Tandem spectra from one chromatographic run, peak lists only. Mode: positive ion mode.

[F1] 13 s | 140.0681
strong (>30%): 140.0681 116.9717 116.9656 100.0243 74.0966
medium (5-30%): 80.9452 118.0348 57.9352 82.0139 117.9700 98.9611 67.9352 98.9552 114.0889 58.9331
weak (<5%): 56.9652 118.9432 68.9431

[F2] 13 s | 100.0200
strong (>30%): 59.9409 82.0139 58.9982 77.0085 58.9331
medium (5-30%): 57.9352 88.0043 59.9307 75.9356 95.0189 89.0014 97.0096 58.9538 98.0071
weak (<5%): 59.9989 93.9459 83.0145 78.0093

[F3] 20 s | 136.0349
strong (>30%): 122.0192 113.0189
medium (5-30%): 136.0350 84.9598 76.9332 117.9596 99.0033 91.0543 97.0073 94.9435 75.9357
weak (<5%): 90.9479 93.9461 104.9635 56.9654 94.8991 116.9625 78.9975

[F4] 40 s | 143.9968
strong (>30%): 84.9598 122.0192 120.0236
medium (5-30%): 102.9703 97.0077 120.9809
weak (<5%): 121.9665 78.9973 102.0129 56.9653 121.0269

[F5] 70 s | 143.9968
strong (>30%): 84.9598 122.0192
medium (5-30%): 120.0235 102.9703 97.0077 120.9807
weak (<5%): 121.9661 98.0963 78.9973

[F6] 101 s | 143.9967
strong (>30%): 84.9597 122.0191
medium (5-30%): 120.0235 102.9701 97.0075
weak (<5%): 120.9806 121.9662 56.9652 102.9481 78.9972 120.9648 71.9522

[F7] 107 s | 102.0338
strong (>30%): 84.9597 97.0076
medium (5-30%): 56.9652 71.9521 78.9971 74.0602 60.9869
weak (<5%): 60.9580 60.0811 87.0678

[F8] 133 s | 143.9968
strong (>30%): 84.9598 122.0192 120.0236
medium (5-30%): 102.9702 97.0076 120.9807 121.9659
weak (<5%): 102.0128 56.9652 79.0180 104.0086 78.9973 120.9651

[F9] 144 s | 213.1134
strong (>30%): 213.1133
medium (5-30%): 149.9401 88.0758
weak (<5%): 131.9298 158.0269 163.8818 81.9942 117.1178

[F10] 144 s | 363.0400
strong (>30%): 353.0589 363.0434 335.0482
medium (5-30%): 208.0396 226.0509
weak (<5%): 317.0378 121.8957 84.9599 81.0844 171.9200 99.8686 111.0583 165.9036 58.9301

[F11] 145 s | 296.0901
strong (>30%): 296.0911
medium (5-30%): 232.9279 250.9382
weak (<5%): 204.9336 232.2258 217.7794 113.0670 243.0324 269.7876 78.0659

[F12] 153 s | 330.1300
strong (>30%): 330.1328
medium (5-30%): 226.0856 270.1127 214.0860 298.1077 252.0656 228.1015 270.0764 225.0789 256.0951 169.1814 176.8228 166.0271 180.9622 97.0231

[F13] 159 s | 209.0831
strong (>30%): 84.9597
medium (5-30%): 143.9967 209.0836 102.9704 149.0602 181.0885 186.9646
weak (<5%): 125.9862 120.9812 203.9399 74.9984 92.0361

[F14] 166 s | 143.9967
strong (>30%): 84.9597 122.0191 120.0235
medium (5-30%): 97.0075 102.9702 79.0179 121.9659 120.9805
weak (<5%): 78.9973 88.0230 102.0129 56.9653 60.9869 71.9521 121.0270 60.9581

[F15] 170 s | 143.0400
strong (>30%): 120.0234 84.9597
medium (5-30%): 97.0075 102.9702 102.0127 78.9971 60.9581
weak (<5%): 79.0179 120.9807 118.9680 60.9868 88.0229

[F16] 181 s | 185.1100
strong (>30%): 84.9598
medium (5-30%): 102.9702 143.9966 162.0076
weak (<5%): 125.9863 134.0121 120.9648 105.1152

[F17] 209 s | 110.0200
strong (>30%): 87.0041
medium (5-30%): 77.9989 96.0093 88.0043
weak (<5%): 67.0546 97.0093 105.0035 86.0065

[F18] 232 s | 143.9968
strong (>30%): 122.0191 84.9598 120.0235
medium (5-30%): 97.0075 102.9702 121.9660 79.0179
weak (<5%): 78.9973 120.9810 60.9583 88.0234 102.0132 104.0090

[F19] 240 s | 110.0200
strong (>30%): 87.0041
medium (5-30%): 77.9989 96.0092 88.0042
weak (<5%): 97.0096 67.0544

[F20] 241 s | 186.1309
strong (>30%): 163.1150 84.9596 93.0367 79.0213 95.0161 88.0219
medium (5-30%): 75.0263 61.0110 145.1040 77.0058 163.0039 60.9897 84.8983 129.9084 66.0726

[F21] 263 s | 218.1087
strong (>30%): 218.1087
medium (5-30%): 203.0851
weak (<5%): 194.9435

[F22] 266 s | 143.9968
strong (>30%): 122.0191 84.9597 120.0235 79.0180
medium (5-30%): 88.0231 97.0075 121.9660 102.9702 70.0128 60.9581
weak (<5%): 78.9969 56.9652 102.0129 120.9808 62.9293 98.0964 120.9647 104.0087

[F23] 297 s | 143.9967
strong (>30%): 122.0191 84.9597 79.0180
medium (5-30%): 120.0234 121.9660 88.0231 97.0076 102.9701 70.0128 60.9580 56.9652
weak (<5%): 78.9971 120.9806 120.9650 62.9293 104.0084 98.0598 98.0964

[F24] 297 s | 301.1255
strong (>30%): 268.0962 269.0995 286.1066
medium (5-30%): 287.1098
weak (<5%): 270.1016 212.1068

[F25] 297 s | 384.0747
strong (>30%): 384.0752
medium (5-30%): 328.0846 346.0962 316.0847 334.0955
weak (<5%): 367.3931 262.8678 82.9449

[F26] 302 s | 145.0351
strong (>30%): 122.0191
medium (5-30%): 121.9660 84.9597 97.0075
weak (<5%): 62.9293 145.0348 104.0085 78.9971 102.9699

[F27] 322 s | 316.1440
strong (>30%): 269.0995 287.1099
medium (5-30%): 270.1021 268.0963 288.1124 286.1066
weak (<5%): 213.1101

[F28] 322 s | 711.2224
strong (>30%): 398.0905
medium (5-30%): 416.1009 316.0851 399.0941 370.0594
weak (<5%): 276.0902 334.0956 328.0845 346.0963 298.0733

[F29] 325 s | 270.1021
strong (>30%): 270.1022 213.1101
medium (5-30%): 185.1154 214.1133 212.1069 184.1120
weak (<5%): 186.1187 241.1049

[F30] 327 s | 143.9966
strong (>30%): 122.0191 79.0180 84.9597 88.0231
medium (5-30%): 121.9660 120.0235 97.0076 70.0128 102.9702 56.9652 60.9580
weak (<5%): 62.9294 78.9973 120.9806 98.0963 120.9647 103.9550

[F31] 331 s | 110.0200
strong (>30%): 87.0040
medium (5-30%): 77.9988 96.0093 88.0041 69.0701
weak (<5%): 72.9373 97.0096 55.0546

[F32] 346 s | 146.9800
strong (>30%): 123.9643 124.0147
medium (5-30%): 122.0191 64.9276 130.0288 142.0255 123.0227
weak (<5%): 146.9804 102.9885 64.9551 105.9538 104.9080 105.0697 111.9945 79.0545 129.8847 67.0838

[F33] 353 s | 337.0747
strong (>30%): 337.0746
weak (<5%): 232.9271 209.8528 131.1721 62.0335

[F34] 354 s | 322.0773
strong (>30%): 299.0609
medium (5-30%): 283.0299 300.0608 281.0514 266.9993
weak (<5%): 284.0349

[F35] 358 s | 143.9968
strong (>30%): 122.0191 79.0180 84.9597 121.9661 88.0231
medium (5-30%): 70.0128 120.0235 97.0076 102.9701 56.9652 60.9580 62.9294
weak (<5%): 120.9649 103.9554 120.9809

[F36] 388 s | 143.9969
strong (>30%): 79.0180 121.9661 122.0192 88.0232 84.9598
medium (5-30%): 70.0128 56.9653 62.9294 60.9581 102.9702 120.0237 97.0075
weak (<5%): 120.9648 103.9556 97.0284

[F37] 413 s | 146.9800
strong (>30%): 123.9642
medium (5-30%): 124.0147 64.9276 105.9535
weak (<5%): 91.0544 119.0492 130.0285 146.9798 122.0191 111.9950 142.0245

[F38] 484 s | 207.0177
strong (>30%): 115.9640 133.9746
medium (5-30%): 84.9597 184.0014 165.9902
weak (<5%): 143.9967 116.9719 165.1137 125.9862 148.0873 156.9909 166.0973 80.9481

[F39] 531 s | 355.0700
strong (>30%): 91.0574 285.0096 355.0702 73.0471
medium (5-30%): 95.0159 93.0367 79.0211 117.0730 268.9774 61.0109 131.0887 75.0265 331.3028 77.0058 286.0107 303.0215 313.2939
weak (<5%): 135.0839

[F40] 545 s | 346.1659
strong (>30%): 167.9936 346.1658 123.1169
medium (5-30%): 109.1012 208.0249 95.0855 81.0700 83.0856 137.1324 57.0703
weak (<5%): 67.0546 69.0702 234.0401

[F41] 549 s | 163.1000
strong (>30%): 163.0977 113.9636
medium (5-30%): 131.9741 72.9374 90.9475 122.0712 105.0331 123.0786
weak (<5%): 136.0871 112.9666 140.9727 121.0756 71.9294 100.0391 135.0911 154.9895 81.0448 146.0701

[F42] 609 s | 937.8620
strong (>30%): 229.0016 214.9862
medium (5-30%): 213.0063 197.0107 247.0113 232.9973 198.9907 920.7569 718.2125 263.3137 580.7820 103.0296 418.8206
weak (<5%): 108.9645

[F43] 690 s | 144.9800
strong (>30%): 121.9660
medium (5-30%): 62.9294 103.9554 144.9819

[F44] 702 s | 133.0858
strong (>30%): 89.0597 89.0021
medium (5-30%): 98.0073 90.0009
weak (<5%): 117.9597 99.0058 119.9566 111.8656

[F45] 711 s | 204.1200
strong (>30%): 113.9636 131.9742
medium (5-30%): 112.9667 154.9901 72.9374 130.9773
weak (<5%): 122.0713 163.0979 187.0981 90.9476 71.9405

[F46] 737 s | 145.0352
strong (>30%): 122.0192
medium (5-30%): 121.9661 84.9598 97.0076 62.9294
weak (<5%): 102.9703 103.9556 145.0349 104.0087

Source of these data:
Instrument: Q Exactive
Run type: standard
Method: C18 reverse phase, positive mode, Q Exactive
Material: six sulfonamide standard mix
Title: ONR Primary - Stool
Keywords: sleep, GNPS, ONR, Stool, Metabolomics
Accession: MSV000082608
